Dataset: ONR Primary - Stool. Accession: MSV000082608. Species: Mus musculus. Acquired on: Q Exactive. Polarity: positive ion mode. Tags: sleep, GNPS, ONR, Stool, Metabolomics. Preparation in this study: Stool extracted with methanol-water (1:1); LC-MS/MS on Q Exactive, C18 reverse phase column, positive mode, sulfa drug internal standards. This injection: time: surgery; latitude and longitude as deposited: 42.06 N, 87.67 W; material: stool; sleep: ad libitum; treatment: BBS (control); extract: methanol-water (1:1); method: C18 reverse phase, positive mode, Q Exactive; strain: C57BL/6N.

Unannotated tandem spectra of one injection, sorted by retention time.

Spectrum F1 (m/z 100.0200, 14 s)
| m/z | rel. int. |
|---|---|
| 82.0138 | 100 |
| 58.9981 | 81 |
| 77.0084 | 59 |
| 95.0188 | 11 |
| 59.9989 | 5 |
| 83.0143 | 4 |
| 78.0092 | 4 |
| 59.9408 | 2 |

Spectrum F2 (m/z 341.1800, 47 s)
| m/z | rel. int. |
|---|---|
| 341.1817 | 100 |
| 110.0711 | 6 |
| 84.0808 | 6 |
| 156.0769 | 4 |
| 215.2408 | 4 |
| 102.0429 | 4 |
| 130.0863 | 4 |
| 256.9471 | 4 |
| 59.0115 | 3 |

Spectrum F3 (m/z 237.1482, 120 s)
| m/z | rel. int. |
|---|---|
| 137.1072 | 100 |
| 121.0645 | 99 |
| 84.0809 | 58 |
| 135.0802 | 48 |
| 69.0701 | 32 |
| 55.0548 | 28 |
| 123.0803 | 28 |

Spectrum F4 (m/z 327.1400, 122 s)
| m/z | rel. int. |
|---|---|
| 327.1423 | 100 |
| 70.0656 | 7 |
| 84.0811 | 7 |
| 89.0599 | 7 |
| 146.0937 | 6 |
| 208.1168 | 5 |
| 110.0714 | 5 |
| 261.0051 | 5 |
| 55.0547 | 4 |
| 77.9516 | 4 |

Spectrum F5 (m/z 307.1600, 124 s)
| m/z | rel. int. |
|---|---|
| 307.1624 | 100 |
| 70.0656 | 15 |
| 84.0808 | 14 |
| 86.0968 | 8 |
| 230.8234 | 7 |
| 87.9685 | 7 |
| 212.1331 | 6 |

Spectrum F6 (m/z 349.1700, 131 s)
| m/z | rel. int. |
|---|---|
| 349.1742 | 100 |
| 249.1225 | 13 |
| 136.0622 | 12 |
| 84.0811 | 9 |
| 86.0965 | 9 |
| 138.0526 | 7 |
| 317.1314 | 6 |
| 115.9885 | 5 |
| 69.0340 | 5 |
| 79.0133 | 5 |

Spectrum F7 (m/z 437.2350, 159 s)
| m/z | rel. int. |
|---|---|
| 437.2346 | 100 |
| 110.0714 | 14 |
| 84.0809 | 13 |
| 406.3139 | 8 |
| 303.3049 | 7 |
| 70.0653 | 7 |
| 86.0965 | 7 |
| 156.0749 | 7 |
| 293.8318 | 6 |

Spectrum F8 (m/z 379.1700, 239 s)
| m/z | rel. int. |
|---|---|
| 379.1706 | 100 |
| 107.0857 | 13 |
| 81.0702 | 10 |
| 55.0548 | 10 |
| 171.1168 | 8 |
| 84.0812 | 8 |
| 105.0701 | 8 |
| 183.1176 | 7 |
| 159.1175 | 7 |
| 133.1010 | 7 |
| 93.0696 | 6 |
| 173.1337 | 6 |
| 147.1176 | 6 |
| 69.0705 | 6 |
| 95.0856 | 5 |
| 92.0480 | 5 |
| 86.9447 | 5 |
| 60.0679 | 5 |

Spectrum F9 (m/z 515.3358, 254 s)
| m/z | rel. int. |
|---|---|
| 84.0810 | 100 |
| 92.9072 | 88 |
| 144.0803 | 85 |
| 81.0701 | 82 |
| 338.4105 | 77 |
| 131.1595 | 76 |
| 99.0807 | 73 |
| 55.0713 | 60 |

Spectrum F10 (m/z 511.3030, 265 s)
| m/z | rel. int. |
|---|---|
| 267.1205 | 100 |
| 331.0805 | 84 |
| 433.7206 | 61 |
| 95.0858 | 60 |
| 84.0806 | 59 |
| 341.7945 | 59 |
| 55.0547 | 54 |
| 107.0854 | 53 |
| 190.9999 | 50 |
| 60.9340 | 44 |
| 53.0134 | 40 |

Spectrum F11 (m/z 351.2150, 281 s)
| m/z | rel. int. |
|---|---|
| 351.2138 | 100 |
| 333.2069 | 6 |
| 305.2112 | 5 |
| 95.0858 | 5 |
| 81.0702 | 5 |
| 107.0856 | 4 |
| 287.2021 | 4 |
| 83.0860 | 4 |
| 133.1013 | 4 |
| 84.0808 | 3 |
| 159.1176 | 3 |
| 147.0430 | 3 |
| 109.1013 | 3 |
| 227.2671 | 3 |
| 93.0694 | 3 |
| 152.0476 | 3 |

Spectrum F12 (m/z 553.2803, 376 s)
| m/z | rel. int. |
|---|---|
| 553.2812 | 100 |
| 525.2861 | 17 |
| 89.0600 | 10 |
| 95.0856 | 8 |
| 66.9753 | 6 |
| 69.0629 | 6 |
| 51.0210 | 6 |

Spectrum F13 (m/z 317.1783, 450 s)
| m/z | rel. int. |
|---|---|
| 317.1773 | 100 |
| 69.9410 | 6 |
| 66.0429 | 6 |
| 57.0556 | 6 |

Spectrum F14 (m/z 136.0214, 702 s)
| m/z | rel. int. |
|---|---|
| 136.0215 | 100 |
| 109.0760 | 12 |
| 54.0343 | 3 |
| 95.0603 | 3 |
| 94.0653 | 2 |

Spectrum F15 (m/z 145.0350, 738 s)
| m/z | rel. int. |
|---|---|
| 122.0191 | 100 |
| 121.9660 | 25 |
| 84.9597 | 18 |
| 97.0075 | 9 |
| 62.9294 | 5 |
| 102.9702 | 4 |
| 104.0085 | 3 |
| 145.0345 | 2 |
| 103.9551 | 2 |
